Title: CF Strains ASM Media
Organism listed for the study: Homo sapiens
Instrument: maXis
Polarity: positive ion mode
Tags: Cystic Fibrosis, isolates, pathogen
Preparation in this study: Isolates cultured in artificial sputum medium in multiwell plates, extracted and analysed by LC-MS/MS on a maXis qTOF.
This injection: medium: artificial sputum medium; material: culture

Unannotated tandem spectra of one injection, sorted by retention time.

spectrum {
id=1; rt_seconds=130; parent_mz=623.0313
mz & abundance [%] \\
540.007 & 100 \\
623.031 & 69 \\
541.008 & 24 \\
477.998 & 22 \\
289.943 & 19 \\
475.987 & 18 \\
333.943 & 17 \\
558.015 & 16 \\
168.033 & 15 \\
455.995 & 15 \\
246.929 & 14 \\
125.999 & 14 \\
291.941 & 14 \\
334.938 & 13 \\
619.641 & 13 \\
621.210 & 13 \\
248.008 & 12 \\
351.968 & 12 \\
494.006 & 12 \\
525.029 & 12 \\
245.937 & 11 \\
413.279 & 11 \\
}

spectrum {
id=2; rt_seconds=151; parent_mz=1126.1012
mz & abundance [%] \\
205.097 & 100 \\
188.071 & 20 \\
921.996 & 17 \\
189.076 & 15 \\
205.018 & 12 \\
647.716 & 12 \\
861.088 & 11 \\
206.112 & 11 \\
265.035 & 9 \\
249.064 & 9 \\
785.372 & 8 \\
923.023 & 7 \\
187.904 & 7 \\
959.173 & 7 \\
1117.083 & 7 \\
920.219 & 6 \\
354.167 & 6 \\
726.708 & 6 \\
1003.344 & 5 \\
430.014 & 5 \\
630.135 & 4 \\
803.254 & 4 \\
}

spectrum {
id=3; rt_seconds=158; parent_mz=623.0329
mz & abundance [%] \\
540.002 & 100 \\
623.032 & 99 \\
475.986 & 53 \\
541.030 & 51 \\
455.994 & 51 \\
558.019 & 51 \\
415.982 & 48 \\
331.953 & 44 \\
171.077 & 43 \\
130.018 & 40 \\
112.052 & 38 \\
477.993 & 36 \\
210.133 & 35 \\
125.992 & 34 \\
289.957 & 32 \\
248.939 & 31 \\
395.963 & 30 \\
246.979 & 29 \\
356.194 & 29 \\
380.842 & 28 \\
122.994 & 27 \\
213.015 & 27 \\
}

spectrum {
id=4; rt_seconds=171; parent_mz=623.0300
mz & abundance [%] \\
540.011 & 100 \\
623.032 & 98 \\
477.987 & 58 \\
286.135 & 47 \\
558.028 & 42 \\
455.987 & 41 \\
290.928 & 40 \\
415.968 & 32 \\
127.090 & 30 \\
208.961 & 30 \\
214.119 & 27 \\
167.997 & 27 \\
324.134 & 26 \\
456.201 & 25 \\
245.149 & 25 \\
478.998 & 25 \\
155.080 & 24 \\
229.988 & 24 \\
395.955 & 24 \\
232.851 & 23 \\
289.948 & 23 \\
317.158 & 22 \\
}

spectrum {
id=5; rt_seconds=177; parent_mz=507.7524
mz & abundance [%] \\
286.142 & 100 \\
116.073 & 35 \\
325.155 & 30 \\
438.231 & 30 \\
287.143 & 30 \\
268.128 & 29 \\
167.098 & 29 \\
353.232 & 26 \\
440.238 & 21 \\
413.257 & 20 \\
365.151 & 19 \\
410.242 & 19 \\
173.089 & 19 \\
354.224 & 18 \\
110.077 & 18 \\
155.083 & 17 \\
195.093 & 16 \\
421.701 & 15 \\
169.844 & 15 \\
474.259 & 15 \\
178.063 & 14 \\
274.158 & 14 \\
}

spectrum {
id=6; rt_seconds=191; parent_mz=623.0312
mz & abundance [%] \\
623.032 & 100 \\
540.011 & 76 \\
415.977 & 43 \\
541.006 & 42 \\
455.983 & 26 \\
558.013 & 26 \\
534.183 & 22 \\
477.987 & 22 \\
559.029 & 22 \\
125.932 & 21 \\
295.972 & 19 \\
323.673 & 19 \\
370.956 & 18 \\
159.073 & 18 \\
102.057 & 18 \\
204.969 & 18 \\
244.126 & 18 \\
252.802 & 18 \\
292.919 & 17 \\
307.090 & 17 \\
227.930 & 17 \\
519.234 & 17 \\
}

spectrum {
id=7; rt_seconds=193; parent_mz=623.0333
mz & abundance [%] \\
623.028 & 100 \\
540.003 & 68 \\
393.972 & 47 \\
476.000 & 46 \\
477.990 & 46 \\
455.983 & 30 \\
415.969 & 28 \\
416.979 & 26 \\
143.121 & 25 \\
246.992 & 24 \\
112.111 & 22 \\
245.918 & 21 \\
192.041 & 20 \\
384.205 & 20 \\
450.690 & 20 \\
561.290 & 20 \\
331.955 & 19 \\
511.711 & 18 \\
249.893 & 18 \\
290.987 & 18 \\
621.282 & 17 \\
173.043 & 17 \\
}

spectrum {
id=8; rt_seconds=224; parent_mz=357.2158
mz & abundance [%] \\
261.023 & 100 \\
355.062 & 39 \\
197.062 & 35 \\
152.998 & 31 \\
262.024 & 31 \\
274.093 & 25 \\
159.069 & 23 \\
202.108 & 21 \\
257.093 & 18 \\
216.124 & 17 \\
206.961 & 12 \\
198.070 & 12 \\
98.039 & 11 \\
242.138 & 11 \\
110.075 & 11 \\
296.051 & 11 \\
91.000 & 11 \\
147.115 & 11 \\
332.103 & 11 \\
170.072 & 10 \\
214.143 & 10 \\
256.086 & 10 \\
}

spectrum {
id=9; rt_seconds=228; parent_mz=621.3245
mz & abundance [%] \\
540.004 & 100 \\
558.014 & 100 \\
477.980 & 74 \\
320.120 & 66 \\
120.081 & 61 \\
171.113 & 58 \\
415.962 & 53 \\
171.082 & 42 \\
526.511 & 41 \\
456.069 & 38 \\
247.933 & 37 \\
393.969 & 36 \\
472.188 & 36 \\
353.950 & 35 \\
376.185 & 35 \\
86.100 & 35 \\
185.059 & 35 \\
132.082 & 34 \\
377.202 & 34 \\
419.021 & 34 \\
462.698 & 33 \\
494.059 & 33 \\
}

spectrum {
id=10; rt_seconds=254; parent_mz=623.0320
mz & abundance [%] \\
623.026 & 100 \\
540.007 & 84 \\
415.978 & 43 \\
289.947 & 41 \\
393.971 & 41 \\
477.989 & 41 \\
331.958 & 32 \\
541.008 & 31 \\
371.964 & 29 \\
475.994 & 29 \\
80.948 & 26 \\
318.995 & 26 \\
416.032 & 24 \\
127.988 & 23 \\
486.940 & 23 \\
436.012 & 23 \\
206.967 & 22 \\
225.996 & 22 \\
619.661 & 22 \\
300.128 & 21 \\
115.088 & 21 \\
190.035 & 21 \\
}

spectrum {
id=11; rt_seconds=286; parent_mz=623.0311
mz & abundance [%] \\
540.005 & 100 \\
623.034 & 86 \\
477.987 & 62 \\
541.016 & 30 \\
455.985 & 30 \\
353.953 & 27 \\
349.975 & 26 \\
267.946 & 26 \\
415.978 & 25 \\
558.020 & 25 \\
268.923 & 24 \\
458.989 & 24 \\
125.990 & 22 \\
351.971 & 22 \\
99.093 & 22 \\
186.995 & 21 \\
319.879 & 21 \\
228.979 & 21 \\
354.972 & 21 \\
476.986 & 20 \\
310.937 & 20 \\
260.136 & 19 \\
}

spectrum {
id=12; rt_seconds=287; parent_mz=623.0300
mz & abundance [%] \\
623.032 & 100 \\
540.009 & 76 \\
351.961 & 57 \\
475.996 & 44 \\
558.003 & 44 \\
269.936 & 33 \\
455.987 & 33 \\
477.991 & 33 \\
188.021 & 31 \\
373.949 & 28 \\
138.095 & 28 \\
317.172 & 28 \\
457.971 & 27 \\
277.214 & 26 \\
409.654 & 26 \\
99.999 & 25 \\
308.164 & 25 \\
225.085 & 25 \\
367.854 & 24 \\
424.717 & 24 \\
413.978 & 24 \\
475.953 & 24 \\
}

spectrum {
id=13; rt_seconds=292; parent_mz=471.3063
mz & abundance [%] \\
371.218 & 100 \\
324.217 & 44 \\
123.118 & 42 \\
471.306 & 35 \\
331.185 & 28 \\
202.107 & 26 \\
372.220 & 22 \\
424.318 & 19 \\
113.062 & 17 \\
81.068 & 15 \\
377.161 & 15 \\
187.068 & 14 \\
228.135 & 14 \\
122.109 & 13 \\
253.194 & 13 \\
307.051 & 13 \\
129.111 & 13 \\
203.118 & 13 \\
301.138 & 13 \\
125.102 & 13 \\
131.001 & 13 \\
162.077 & 13 \\
}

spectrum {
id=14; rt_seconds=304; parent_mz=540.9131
mz & abundance [%] \\
379.034 & 100 \\
381.030 & 84 \\
354.946 & 77 \\
352.949 & 61 \\
210.068 & 36 \\
540.913 & 32 \\
538.919 & 24 \\
153.002 & 19 \\
380.036 & 16 \\
202.953 & 16 \\
353.945 & 16 \\
444.922 & 11 \\
211.071 & 11 \\
209.059 & 10 \\
182.071 & 9 \\
382.034 & 9 \\
355.951 & 9 \\
200.952 & 7 \\
442.934 & 7 \\
381.076 & 7 \\
445.925 & 7 \\
356.953 & 6 \\
}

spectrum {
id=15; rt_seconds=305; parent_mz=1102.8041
mz & abundance [%] \\
562.891 & 100 \\
542.912 & 40 \\
564.895 & 35 \\
560.902 & 35 \\
563.903 & 27 \\
540.914 & 18 \\
561.905 & 17 \\
541.909 & 16 \\
565.892 & 13 \\
543.913 & 13 \\
566.892 & 10 \\
541.942 & 9 \\
441.157 & 7 \\
351.229 & 7 \\
502.942 & 6 \\
727.984 & 6 \\
111.082 & 6 \\
500.953 & 6 \\
561.026 & 6 \\
540.974 & 5 \\
584.902 & 5 \\
223.127 & 5 \\
}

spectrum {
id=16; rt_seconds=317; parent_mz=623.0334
mz & abundance [%] \\
623.028 & 100 \\
540.007 & 82 \\
455.989 & 56 \\
477.988 & 56 \\
435.974 & 43 \\
332.995 & 30 \\
444.960 & 30 \\
541.069 & 30 \\
99.995 & 29 \\
287.151 & 29 \\
353.992 & 29 \\
309.953 & 28 \\
312.056 & 27 \\
482.149 & 27 \\
391.991 & 26 \\
332.077 & 26 \\
461.050 & 26 \\
83.051 & 25 \\
395.963 & 25 \\
354.235 & 25 \\
247.858 & 24 \\
470.997 & 24 \\
}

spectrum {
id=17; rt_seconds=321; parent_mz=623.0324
mz & abundance [%] \\
540.009 & 100 \\
623.028 & 79 \\
477.992 & 49 \\
541.009 & 49 \\
520.009 & 48 \\
395.966 & 44 \\
574.058 & 38 \\
558.011 & 36 \\
416.941 & 34 \\
125.990 & 33 \\
251.123 & 33 \\
476.084 & 32 \\
135.006 & 31 \\
455.692 & 31 \\
455.938 & 31 \\
336.957 & 30 \\
331.951 & 29 \\
308.195 & 29 \\
393.973 & 29 \\
457.976 & 29 \\
249.840 & 28 \\
326.005 & 28 \\
}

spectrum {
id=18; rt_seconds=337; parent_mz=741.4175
mz & abundance [%] \\
409.162 & 100 \\
410.164 & 31 \\
355.245 & 19 \\
603.535 & 13 \\
192.192 & 11 \\
409.239 & 10 \\
215.042 & 9 \\
384.267 & 8 \\
723.400 & 8 \\
495.987 & 8 \\
376.312 & 8 \\
370.780 & 7 \\
411.168 & 7 \\
351.170 & 7 \\
302.156 & 6 \\
568.935 & 6 \\
530.775 & 6 \\
300.910 & 6 \\
577.120 & 6 \\
644.947 & 6 \\
225.139 & 6 \\
164.917 & 6 \\
}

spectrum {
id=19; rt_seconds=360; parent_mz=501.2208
mz & abundance [%] \\
409.174 & 100 \\
410.179 & 19 \\
133.071 & 10 \\
370.979 & 9 \\
83.049 & 8 \\
184.070 & 8 \\
268.930 & 8 \\
101.060 & 8 \\
140.065 & 8 \\
123.117 & 7 \\
250.840 & 7 \\
482.310 & 7 \\
313.146 & 7 \\
327.173 & 7 \\
346.951 & 7 \\
249.218 & 7 \\
129.102 & 6 \\
331.136 & 6 \\
436.182 & 6 \\
201.168 & 5 \\
411.181 & 5 \\
297.040 & 4 \\
}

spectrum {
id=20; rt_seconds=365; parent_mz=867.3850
mz & abundance [%] \\
453.168 & 100 \\
454.170 & 31 \\
437.192 & 18 \\
455.169 & 16 \\
438.196 & 8 \\
453.242 & 5 \\
119.089 & 4 \\
456.174 & 4 \\
}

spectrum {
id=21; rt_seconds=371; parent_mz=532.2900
mz & abundance [%] \\
437.193 & 100 \\
438.199 & 49 \\
245.164 & 11 \\
310.019 & 10 \\
119.088 & 8 \\
123.040 & 8 \\
438.260 & 8 \\
135.082 & 8 \\
292.036 & 8 \\
473.169 & 8 \\
274.935 & 7 \\
286.135 & 7 \\
288.348 & 7 \\
274.961 & 7 \\
312.914 & 7 \\
105.073 & 7 \\
258.162 & 7 \\
441.211 & 7 \\
164.932 & 7 \\
187.139 & 7 \\
310.135 & 7 \\
167.027 & 6 \\
}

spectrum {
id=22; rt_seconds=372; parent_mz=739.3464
mz & abundance [%] \\
437.194 & 100 \\
438.196 & 30 \\
737.507 & 29 \\
439.204 & 15 \\
644.000 & 13 \\
219.152 & 10 \\
435.651 & 10 \\
609.093 & 9 \\
495.381 & 9 \\
120.082 & 9 \\
329.215 & 9 \\
231.132 & 9 \\
138.973 & 9 \\
254.147 & 8 \\
302.945 & 8 \\
340.051 & 8 \\
384.283 & 8 \\
385.226 & 8 \\
670.899 & 8 \\
324.138 & 7 \\
277.135 & 7 \\
341.217 & 7 \\
}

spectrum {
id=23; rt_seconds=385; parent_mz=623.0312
mz & abundance [%] \\
623.037 & 100 \\
540.008 & 77 \\
455.983 & 60 \\
415.976 & 52 \\
621.410 & 48 \\
457.993 & 44 \\
475.990 & 40 \\
477.989 & 38 \\
413.982 & 36 \\
185.980 & 32 \\
271.122 & 30 \\
457.060 & 30 \\
240.133 & 30 \\
618.381 & 29 \\
246.930 & 28 \\
558.007 & 28 \\
247.929 & 28 \\
211.206 & 26 \\
395.967 & 25 \\
394.951 & 25 \\
98.012 & 23 \\
208.965 & 23 \\
}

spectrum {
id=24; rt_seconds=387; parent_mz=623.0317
mz & abundance [%] \\
540.003 & 100 \\
477.992 & 93 \\
623.024 & 70 \\
207.986 & 44 \\
456.995 & 44 \\
541.264 & 41 \\
457.986 & 39 \\
210.159 & 37 \\
558.011 & 37 \\
163.110 & 37 \\
406.266 & 35 \\
412.137 & 34 \\
310.930 & 34 \\
204.974 & 33 \\
287.936 & 33 \\
395.970 & 32 \\
556.994 & 32 \\
243.096 & 32 \\
413.983 & 32 \\
451.720 & 32 \\
570.744 & 32 \\
167.935 & 31 \\
}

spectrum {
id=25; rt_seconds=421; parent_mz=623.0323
mz & abundance [%] \\
623.033 & 100 \\
540.009 & 80 \\
558.018 & 55 \\
415.968 & 50 \\
290.931 & 44 \\
393.970 & 44 \\
621.303 & 43 \\
455.987 & 41 \\
477.987 & 41 \\
99.995 & 35 \\
197.081 & 33 \\
233.190 & 33 \\
438.248 & 33 \\
525.273 & 31 \\
173.012 & 30 \\
264.270 & 30 \\
619.339 & 30 \\
264.004 & 29 \\
373.960 & 29 \\
616.691 & 29 \\
119.051 & 28 \\
184.075 & 28 \\
}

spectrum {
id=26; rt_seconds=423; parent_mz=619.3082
mz & abundance [%] \\
540.003 & 100 \\
619.306 & 46 \\
475.975 & 38 \\
558.014 & 36 \\
477.980 & 32 \\
558.101 & 30 \\
312.000 & 28 \\
241.042 & 24 \\
259.022 & 24 \\
351.952 & 23 \\
496.014 & 23 \\
270.922 & 22 \\
283.063 & 22 \\
331.002 & 22 \\
393.976 & 22 \\
243.946 & 21 \\
616.059 & 21 \\
347.217 & 20 \\
460.209 & 20 \\
309.946 & 20 \\
416.953 & 20 \\
184.073 & 19 \\
}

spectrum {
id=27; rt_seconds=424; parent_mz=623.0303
mz & abundance [%] \\
540.007 & 100 \\
623.031 & 61 \\
478.002 & 48 \\
184.073 & 37 \\
455.990 & 35 \\
415.972 & 29 \\
186.074 & 25 \\
475.994 & 24 \\
409.341 & 23 \\
176.071 & 23 \\
255.931 & 23 \\
212.917 & 22 \\
443.256 & 22 \\
283.019 & 22 \\
313.248 & 21 \\
478.962 & 21 \\
144.004 & 20 \\
353.177 & 20 \\
487.879 & 20 \\
265.009 & 20 \\
266.014 & 20 \\
176.985 & 19 \\
}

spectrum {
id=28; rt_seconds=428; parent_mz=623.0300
mz & abundance [%] \\
540.005 & 100 \\
623.033 & 78 \\
558.019 & 69 \\
283.015 & 43 \\
621.429 & 33 \\
184.075 & 32 \\
413.971 & 29 \\
331.949 & 25 \\
506.266 & 23 \\
351.958 & 21 \\
415.983 & 21 \\
291.241 & 20 \\
335.185 & 20 \\
443.251 & 19 \\
191.964 & 19 \\
293.297 & 18 \\
146.982 & 18 \\
314.844 & 18 \\
334.938 & 18 \\
477.997 & 18 \\
504.309 & 18 \\
329.951 & 18 \\
}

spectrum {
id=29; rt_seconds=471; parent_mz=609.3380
mz & abundance [%] \\
609.342 & 100 \\
467.368 & 47 \\
184.075 & 21 \\
155.109 & 13 \\
334.967 & 12 \\
468.375 & 12 \\
411.261 & 12 \\
187.147 & 12 \\
191.141 & 11 \\
248.810 & 11 \\
418.237 & 11 \\
425.414 & 11 \\
607.445 & 11 \\
467.423 & 10 \\
121.105 & 10 \\
342.320 & 10 \\
367.187 & 10 \\
590.443 & 10 \\
285.167 & 10 \\
321.245 & 9 \\
341.302 & 9 \\
516.104 & 9 \\
}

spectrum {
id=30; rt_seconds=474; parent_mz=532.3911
mz & abundance [%] \\
532.387 & 100 \\
321.217 & 17 \\
493.383 & 14 \\
354.340 & 13 \\
423.076 & 12 \\
72.005 & 12 \\
172.093 & 12 \\
176.065 & 12 \\
244.875 & 12 \\
343.221 & 11 \\
529.256 & 11 \\
513.304 & 10 \\
207.207 & 10 \\
303.097 & 10 \\
312.274 & 10 \\
221.080 & 10 \\
430.257 & 9 \\
452.101 & 9 \\
287.791 & 9 \\
443.377 & 9 \\
529.302 & 9 \\
530.331 & 9 \\
}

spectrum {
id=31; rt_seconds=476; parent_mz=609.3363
mz & abundance [%] \\
609.336 & 100 \\
366.392 & 14 \\
185.129 & 13 \\
468.192 & 13 \\
253.175 & 12 \\
355.058 & 12 \\
607.334 & 12 \\
337.230 & 11 \\
250.808 & 10 \\
323.241 & 10 \\
296.119 & 9 \\
425.397 & 9 \\
326.293 & 9 \\
184.073 & 9 \\
352.370 & 9 \\
480.248 & 9 \\
424.037 & 8 \\
489.347 & 8 \\
176.087 & 8 \\
460.064 & 8 \\
176.029 & 8 \\
288.868 & 7 \\
}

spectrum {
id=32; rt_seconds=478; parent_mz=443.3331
mz & abundance [%] \\
443.334 & 100 \\
283.272 & 12 \\
111.088 & 10 \\
441.237 & 9 \\
441.291 & 9 \\
341.214 & 9 \\
109.101 & 8 \\
206.975 & 8 \\
351.405 & 8 \\
227.187 & 8 \\
116.075 & 7 \\
114.090 & 7 \\
237.112 & 7 \\
340.322 & 7 \\
176.008 & 6 \\
441.412 & 6 \\
161.131 & 6 \\
324.328 & 6 \\
309.282 & 6 \\
324.239 & 6 \\
189.846 & 5 \\
303.984 & 5 \\
}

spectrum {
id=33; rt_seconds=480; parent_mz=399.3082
mz & abundance [%] \\
399.307 & 100 \\
118.088 & 13 \\
162.056 & 10 \\
219.025 & 10 \\
217.103 & 10 \\
241.914 & 9 \\
209.022 & 9 \\
351.860 & 9 \\
247.083 & 8 \\
229.154 & 8 \\
186.921 & 8 \\
337.208 & 7 \\
343.218 & 7 \\
397.226 & 6 \\
226.182 & 6 \\
137.095 & 5 \\
347.214 & 5 \\
283.267 & 5 \\
151.149 & 5 \\
274.095 & 5 \\
323.280 & 4 \\
329.157 & 4 \\
}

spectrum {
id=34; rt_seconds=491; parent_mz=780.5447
mz & abundance [%] \\
184.073 & 100 \\
721.476 & 25 \\
146.985 & 20 \\
598.549 & 18 \\
603.495 & 15 \\
666.487 & 14 \\
598.497 & 14 \\
667.495 & 14 \\
517.382 & 14 \\
466.264 & 13 \\
537.156 & 13 \\
599.561 & 13 \\
209.077 & 12 \\
468.180 & 12 \\
722.573 & 12 \\
307.097 & 11 \\
542.504 & 11 \\
86.098 & 11 \\
723.546 & 11 \\
531.807 & 10 \\
692.635 & 10 \\
693.983 & 10 \\
}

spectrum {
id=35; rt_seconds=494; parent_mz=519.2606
mz & abundance [%] \\
519.259 & 100 \\
251.049 & 23 \\
307.139 & 15 \\
138.126 & 14 \\
307.114 & 14 \\
363.173 & 14 \\
97.103 & 14 \\
138.054 & 14 \\
500.487 & 14 \\
311.260 & 13 \\
421.300 & 13 \\
118.084 & 13 \\
308.115 & 12 \\
354.273 & 12 \\
333.274 & 11 \\
447.300 & 11 \\
364.177 & 11 \\
171.002 & 11 \\
259.217 & 11 \\
341.129 & 11 \\
337.278 & 11 \\
502.891 & 11 \\
}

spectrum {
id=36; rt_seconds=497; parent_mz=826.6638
mz & abundance [%] \\
184.074 & 100 \\
86.105 & 15 \\
497.283 & 11 \\
264.271 & 10 \\
565.537 & 8 \\
157.102 & 8 \\
125.006 & 8 \\
498.324 & 7 \\
519.273 & 7 \\
185.076 & 7 \\
504.332 & 7 \\
204.092 & 7 \\
770.515 & 7 \\
396.383 & 7 \\
203.130 & 7 \\
227.130 & 6 \\
284.959 & 6 \\
298.200 & 6 \\
338.162 & 6 \\
587.472 & 6 \\
654.148 & 6 \\
725.205 & 6 \\
}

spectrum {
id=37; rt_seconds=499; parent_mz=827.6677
mz & abundance [%] \\
184.076 & 100 \\
264.268 & 20 \\
204.097 & 17 \\
252.268 & 13 \\
185.077 & 12 \\
126.060 & 10 \\
336.807 & 10 \\
282.280 & 9 \\
765.941 & 9 \\
124.997 & 8 \\
186.186 & 8 \\
630.633 & 8 \\
643.369 & 8 \\
265.314 & 8 \\
86.100 & 7 \\
823.643 & 7 \\
308.112 & 7 \\
394.391 & 7 \\
753.417 & 7 \\
587.385 & 7 \\
630.426 & 7 \\
780.595 & 7 \\
}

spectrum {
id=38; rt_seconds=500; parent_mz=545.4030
mz & abundance [%] \\
545.404 & 100 \\
132.048 & 12 \\
95.103 & 10 \\
103.046 & 10 \\
184.076 & 10 \\
475.252 & 10 \\
133.105 & 8 \\
293.243 & 8 \\
321.150 & 8 \\
541.158 & 8 \\
179.155 & 8 \\
239.127 & 7 \\
385.184 & 7 \\
267.293 & 7 \\
291.225 & 7 \\
208.112 & 7 \\
373.761 & 7 \\
530.369 & 7 \\
244.095 & 6 \\
343.130 & 5 \\
536.829 & 5 \\
118.088 & 5 \\
}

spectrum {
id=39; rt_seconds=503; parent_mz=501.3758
mz & abundance [%] \\
501.375 & 100 \\
136.058 & 49 \\
498.290 & 17 \\
313.277 & 16 \\
313.231 & 13 \\
212.057 & 13 \\
134.089 & 12 \\
162.066 & 12 \\
369.347 & 12 \\
278.278 & 12 \\
457.285 & 12 \\
467.398 & 12 \\
303.260 & 10 \\
264.262 & 10 \\
441.392 & 10 \\
209.132 & 10 \\
357.182 & 10 \\
252.941 & 9 \\
350.244 & 9 \\
372.344 & 9 \\
429.228 & 7 \\
384.241 & 6 \\
}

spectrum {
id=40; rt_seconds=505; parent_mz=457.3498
mz & abundance [%] \\
457.349 & 100 \\
142.084 & 11 \\
439.349 & 10 \\
168.085 & 10 \\
247.067 & 10 \\
378.310 & 10 \\
169.084 & 9 \\
277.208 & 9 \\
203.187 & 9 \\
232.115 & 9 \\
275.179 & 8 \\
245.131 & 8 \\
370.234 & 8 \\
131.027 & 8 \\
233.177 & 8 \\
352.345 & 7 \\
141.069 & 6 \\
393.330 & 6 \\
185.097 & 6 \\
335.335 & 6 \\
379.308 & 6 \\
455.175 & 6 \\
}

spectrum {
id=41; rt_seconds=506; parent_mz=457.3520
mz & abundance [%] \\
457.349 & 100 \\
188.076 & 15 \\
159.098 & 12 \\
136.103 & 11 \\
96.922 & 11 \\
393.325 & 11 \\
291.235 & 11 \\
413.308 & 11 \\
455.349 & 10 \\
196.061 & 10 \\
245.271 & 10 \\
306.109 & 10 \\
389.287 & 10 \\
231.168 & 9 \\
261.141 & 9 \\
318.296 & 9 \\
144.083 & 9 \\
398.305 & 9 \\
132.084 & 9 \\
133.934 & 9 \\
155.057 & 9 \\
168.082 & 9 \\
}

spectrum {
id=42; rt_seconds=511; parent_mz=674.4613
mz & abundance [%] \\
323.186 & 100 \\
267.125 & 90 \\
184.073 & 46 \\
471.240 & 41 \\
415.176 & 29 \\
433.191 & 28 \\
219.178 & 25 \\
489.242 & 16 \\
528.307 & 16 \\
268.126 & 16 \\
329.194 & 15 \\
312.204 & 14 \\
163.118 & 13 \\
149.057 & 13 \\
151.096 & 13 \\
416.177 & 13 \\
176.072 & 13 \\
164.123 & 12 \\
473.252 & 12 \\
546.313 & 12 \\
545.309 & 12 \\
490.238 & 12 \\
}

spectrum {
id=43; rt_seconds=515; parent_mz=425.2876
mz & abundance [%] \\
425.286 & 100 \\
324.225 & 10 \\
184.076 & 10 \\
292.300 & 10 \\
335.139 & 9 \\
145.010 & 9 \\
213.106 & 9 \\
210.182 & 8 \\
324.321 & 8 \\
198.911 & 8 \\
123.126 & 8 \\
120.080 & 8 \\
252.752 & 8 \\
295.911 & 8 \\
326.296 & 8 \\
137.056 & 7 \\
221.202 & 7 \\
230.936 & 6 \\
169.087 & 6 \\
393.282 & 5 \\
301.139 & 5 \\
}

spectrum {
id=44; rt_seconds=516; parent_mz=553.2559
mz & abundance [%] \\
553.257 & 100 \\
89.061 & 20 \\
133.094 & 18 \\
173.093 & 18 \\
310.188 & 18 \\
494.263 & 17 \\
162.076 & 17 \\
162.053 & 16 \\
252.268 & 16 \\
368.343 & 16 \\
135.115 & 15 \\
278.182 & 15 \\
371.168 & 15 \\
486.196 & 15 \\
551.370 & 15 \\
264.127 & 14 \\
471.261 & 14 \\
279.194 & 14 \\
327.145 & 14 \\
537.502 & 14 \\
549.887 & 13 \\
249.134 & 13 \\
}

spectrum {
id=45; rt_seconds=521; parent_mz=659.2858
mz & abundance [%] \\
659.286 & 100 \\
638.308 & 15 \\
582.247 & 13 \\
278.138 & 11 \\
633.534 & 10 \\
365.232 & 10 \\
131.035 & 9 \\
292.294 & 8 \\
441.262 & 8 \\
537.326 & 8 \\
131.072 & 8 \\
242.295 & 8 \\
458.220 & 8 \\
551.316 & 8 \\
212.233 & 8 \\
250.220 & 8 \\
140.965 & 8 \\
188.084 & 8 \\
584.254 & 8 \\
205.089 & 7 \\
210.136 & 7 \\
460.103 & 7 \\
}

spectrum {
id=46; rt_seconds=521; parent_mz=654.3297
mz & abundance [%] \\
581.242 & 100 \\
637.308 & 63 \\
582.243 & 50 \\
638.304 & 44 \\
393.087 & 35 \\
394.093 & 25 \\
264.268 & 21 \\
526.175 & 19 \\
337.017 & 18 \\
283.113 & 17 \\
87.054 & 15 \\
170.978 & 15 \\
525.185 & 15 \\
132.103 & 15 \\
347.292 & 15 \\
520.499 & 13 \\
161.136 & 13 \\
638.394 & 13 \\
583.242 & 13 \\
289.061 & 12 \\
195.105 & 12 \\
338.030 & 12 \\
}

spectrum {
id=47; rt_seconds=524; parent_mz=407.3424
mz & abundance [%] \\
407.345 & 100 \\
184.074 & 40 \\
264.265 & 34 \\
81.070 & 15 \\
225.145 & 13 \\
127.079 & 12 \\
182.083 & 11 \\
186.078 & 11 \\
186.028 & 11 \\
343.236 & 10 \\
209.105 & 10 \\
247.248 & 10 \\
203.178 & 9 \\
232.979 & 9 \\
348.308 & 9 \\
383.710 & 9 \\
162.055 & 9 \\
82.074 & 8 \\
133.103 & 8 \\
118.956 & 8 \\
124.999 & 6 \\
195.089 & 5 \\
}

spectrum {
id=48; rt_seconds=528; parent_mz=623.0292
mz & abundance [%] \\
282.284 & 100 \\
455.995 & 97 \\
106.047 & 74 \\
259.124 & 70 \\
623.035 & 69 \\
393.981 & 67 \\
540.003 & 66 \\
242.288 & 65 \\
336.246 & 64 \\
621.068 & 61 \\
263.062 & 60 \\
331.951 & 60 \\
184.943 & 59 \\
496.240 & 58 \\
251.142 & 57 \\
264.270 & 57 \\
323.119 & 57 \\
477.987 & 57 \\
351.970 & 56 \\
355.272 & 56 \\
185.081 & 54 \\
445.317 & 53 \\
}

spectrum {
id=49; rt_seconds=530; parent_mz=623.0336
mz & abundance [%] \\
623.037 & 100 \\
283.269 & 96 \\
264.269 & 95 \\
477.990 & 57 \\
186.123 & 56 \\
620.373 & 55 \\
413.976 & 51 \\
530.671 & 51 \\
540.006 & 50 \\
457.000 & 49 \\
252.261 & 48 \\
604.525 & 48 \\
287.852 & 45 \\
448.297 & 45 \\
265.274 & 44 \\
621.462 & 43 \\
158.062 & 42 \\
290.200 & 42 \\
353.256 & 41 \\
439.418 & 40 \\
619.464 & 40 \\
184.068 & 39 \\
}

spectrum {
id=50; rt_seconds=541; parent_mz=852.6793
mz & abundance [%] \\
184.074 & 100 \\
808.006 & 21 \\
852.674 & 16 \\
185.078 & 14 \\
102.115 & 10 \\
186.077 & 9 \\
233.176 & 9 \\
849.646 & 9 \\
356.772 & 9 \\
523.005 & 9 \\
383.305 & 9 \\
171.119 & 8 \\
183.963 & 8 \\
265.256 & 8 \\
674.606 & 8 \\
199.093 & 8 \\
332.157 & 8 \\
341.317 & 7 \\
651.552 & 7 \\
368.341 & 7 \\
420.064 & 7 \\
796.649 & 7 \\
}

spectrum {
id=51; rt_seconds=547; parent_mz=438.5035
mz & abundance [%] \\
438.504 & 100 \\
259.051 & 25 \\
166.158 & 14 \\
163.044 & 13 \\
264.266 & 13 \\
287.124 & 13 \\
336.807 & 13 \\
214.224 & 13 \\
116.109 & 12 \\
359.319 & 12 \\
436.373 & 11 \\
314.174 & 10 \\
184.079 & 10 \\
273.175 & 10 \\
343.281 & 10 \\
186.183 & 9 \\
202.105 & 8 \\
193.191 & 8 \\
283.277 & 8 \\
340.333 & 7 \\
235.093 & 7 \\
243.242 & 7 \\
}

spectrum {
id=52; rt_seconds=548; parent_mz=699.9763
mz & abundance [%] \\
184.074 & 100 \\
242.289 & 21 \\
339.284 & 9 \\
561.528 & 9 \\
186.133 & 9 \\
97.067 & 8 \\
381.308 & 7 \\
176.132 & 7 \\
455.319 & 7 \\
184.014 & 7 \\
215.145 & 7 \\
683.539 & 6 \\
358.332 & 6 \\
217.100 & 6 \\
221.116 & 6 \\
234.176 & 6 \\
559.512 & 6 \\
531.348 & 6 \\
349.268 & 6 \\
505.364 & 6 \\
676.404 & 6 \\
481.255 & 6 \\
}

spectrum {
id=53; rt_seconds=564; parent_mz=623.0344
mz & abundance [%] \\
623.027 & 100 \\
264.267 & 75 \\
265.271 & 38 \\
340.359 & 32 \\
604.610 & 28 \\
193.152 & 26 \\
125.073 & 25 \\
540.996 & 25 \\
586.587 & 24 \\
540.013 & 23 \\
135.122 & 23 \\
308.262 & 22 \\
252.271 & 21 \\
67.905 & 20 \\
173.022 & 20 \\
452.972 & 20 \\
545.179 & 19 \\
282.279 & 19 \\
567.367 & 19 \\
587.587 & 18 \\
258.012 & 18 \\
604.573 & 18 \\
}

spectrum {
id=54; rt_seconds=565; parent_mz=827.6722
mz & abundance [%] \\
184.074 & 100 \\
185.078 & 18 \\
630.618 & 13 \\
827.662 & 11 \\
282.280 & 10 \\
689.662 & 8 \\
265.272 & 7 \\
264.266 & 6 \\
186.102 & 6 \\
74.014 & 5 \\
171.142 & 5 \\
284.892 & 5 \\
648.632 & 5 \\
361.273 & 5 \\
658.400 & 5 \\
231.192 & 5 \\
339.296 & 5 \\
342.776 & 5 \\
686.619 & 5 \\
761.426 & 5 \\
306.993 & 5 \\
482.267 & 5 \\
}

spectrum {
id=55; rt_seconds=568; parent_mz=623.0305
mz & abundance [%] \\
264.269 & 100 \\
623.026 & 85 \\
540.006 & 82 \\
541.000 & 57 \\
265.266 & 53 \\
317.265 & 50 \\
283.277 & 49 \\
137.105 & 45 \\
573.359 & 42 \\
331.953 & 40 \\
619.616 & 40 \\
123.040 & 39 \\
435.821 & 38 \\
620.815 & 38 \\
324.948 & 37 \\
351.957 & 37 \\
393.964 & 37 \\
244.123 & 36 \\
559.027 & 36 \\
97.073 & 36 \\
123.118 & 36 \\
252.132 & 36 \\
}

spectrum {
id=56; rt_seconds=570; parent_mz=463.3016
mz & abundance [%] \\
242.285 & 100 \\
463.297 & 79 \\
242.220 & 72 \\
368.346 & 66 \\
271.243 & 64 \\
270.239 & 63 \\
123.126 & 62 \\
135.119 & 62 \\
142.143 & 59 \\
461.319 & 59 \\
218.978 & 58 \\
353.188 & 57 \\
174.054 & 54 \\
460.380 & 52 \\
85.103 & 49 \\
368.282 & 49 \\
407.218 & 49 \\
213.939 & 48 \\
411.205 & 46 \\
417.298 & 46 \\
174.012 & 44 \\
304.282 & 44 \\
}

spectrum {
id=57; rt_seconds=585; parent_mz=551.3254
mz & abundance [%] \\
551.326 & 100 \\
264.267 & 13 \\
236.133 & 10 \\
282.278 & 8 \\
391.273 & 6 \\
338.242 & 6 \\
93.071 & 5 \\
196.106 & 5 \\
372.336 & 5 \\
482.289 & 5 \\
491.341 & 5 \\
181.132 & 5 \\
394.833 & 5 \\
210.118 & 4 \\
237.121 & 4 \\
327.195 & 4 \\
439.751 & 4 \\
495.319 & 4 \\
501.488 & 4 \\
508.543 & 4 \\
270.284 & 4 \\
355.198 & 4 \\
}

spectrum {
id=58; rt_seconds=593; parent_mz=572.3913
mz & abundance [%] \\
572.390 & 100 \\
266.138 & 50 \\
248.128 & 46 \\
460.260 & 37 \\
230.119 & 33 \\
512.366 & 32 \\
400.251 & 31 \\
494.828 & 12 \\
528.369 & 11 \\
513.376 & 11 \\
202.088 & 11 \\
348.146 & 11 \\
461.272 & 11 \\
512.467 & 11 \\
513.407 & 10 \\
229.190 & 10 \\
81.074 & 10 \\
514.374 & 10 \\
202.125 & 10 \\
108.007 & 10 \\
570.283 & 10 \\
462.271 & 9 \\
}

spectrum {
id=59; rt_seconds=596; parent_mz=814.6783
mz & abundance [%] \\
184.074 & 100 \\
185.077 & 15 \\
264.268 & 14 \\
616.600 & 12 \\
208.002 & 8 \\
604.603 & 7 \\
186.074 & 6 \\
674.597 & 6 \\
634.615 & 5 \\
796.653 & 5 \\
617.605 & 5 \\
131.872 & 5 \\
685.533 & 4 \\
676.632 & 4 \\
636.619 & 4 \\
104.109 & 4 \\
127.117 & 4 \\
418.269 & 4 \\
}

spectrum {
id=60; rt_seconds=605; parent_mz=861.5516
mz & abundance [%] \\
471.236 & 100 \\
415.173 & 78 \\
527.299 & 75 \\
581.242 & 37 \\
416.174 & 32 \\
472.241 & 27 \\
582.232 & 27 \\
637.292 & 27 \\
731.424 & 24 \\
619.285 & 22 \\
184.072 & 21 \\
528.299 & 21 \\
676.350 & 20 \\
415.229 & 20 \\
620.292 & 19 \\
360.201 & 18 \\
563.239 & 15 \\
266.286 & 14 \\
677.557 & 14 \\
564.549 & 14 \\
157.131 & 13 \\
183.214 & 13 \\
}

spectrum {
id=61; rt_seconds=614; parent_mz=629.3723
mz & abundance [%] \\
629.372 & 100 \\
627.312 & 10 \\
99.087 & 8 \\
341.302 & 7 \\
120.082 & 7 \\
87.048 & 7 \\
132.130 & 7 \\
295.921 & 7 \\
120.965 & 7 \\
627.506 & 7 \\
191.100 & 6 \\
627.598 & 6 \\
284.258 & 6 \\
626.588 & 6 \\
499.264 & 6 \\
86.096 & 5 \\
186.109 & 5 \\
308.698 & 5 \\
319.222 & 5 \\
250.041 & 5 \\
511.315 & 5 \\
242.291 & 5 \\
}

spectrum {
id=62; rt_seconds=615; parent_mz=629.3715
mz & abundance [%] \\
629.371 & 100 \\
288.311 & 13 \\
99.087 & 13 \\
554.009 & 13 \\
369.052 & 12 \\
133.091 & 11 \\
95.084 & 11 \\
293.250 & 11 \\
377.200 & 11 \\
192.123 & 11 \\
264.266 & 10 \\
292.304 & 10 \\
297.133 & 10 \\
280.274 & 10 \\
485.389 & 10 \\
131.038 & 9 \\
160.120 & 9 \\
280.207 & 9 \\
573.373 & 9 \\
603.981 & 9 \\
417.420 & 8 \\
611.322 & 8 \\
}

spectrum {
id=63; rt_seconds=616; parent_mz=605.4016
mz & abundance [%] \\
605.400 & 100 \\
225.076 & 44 \\
545.384 & 28 \\
433.253 & 28 \\
493.277 & 26 \\
207.063 & 24 \\
495.261 & 20 \\
546.383 & 15 \\
179.072 & 14 \\
603.409 & 12 \\
263.168 & 11 \\
551.327 & 11 \\
547.394 & 10 \\
161.063 & 8 \\
381.147 & 8 \\
243.094 & 8 \\
494.281 & 7 \\
603.525 & 7 \\
602.441 & 7 \\
207.101 & 6 \\
494.221 & 6 \\
603.220 & 6 \\
}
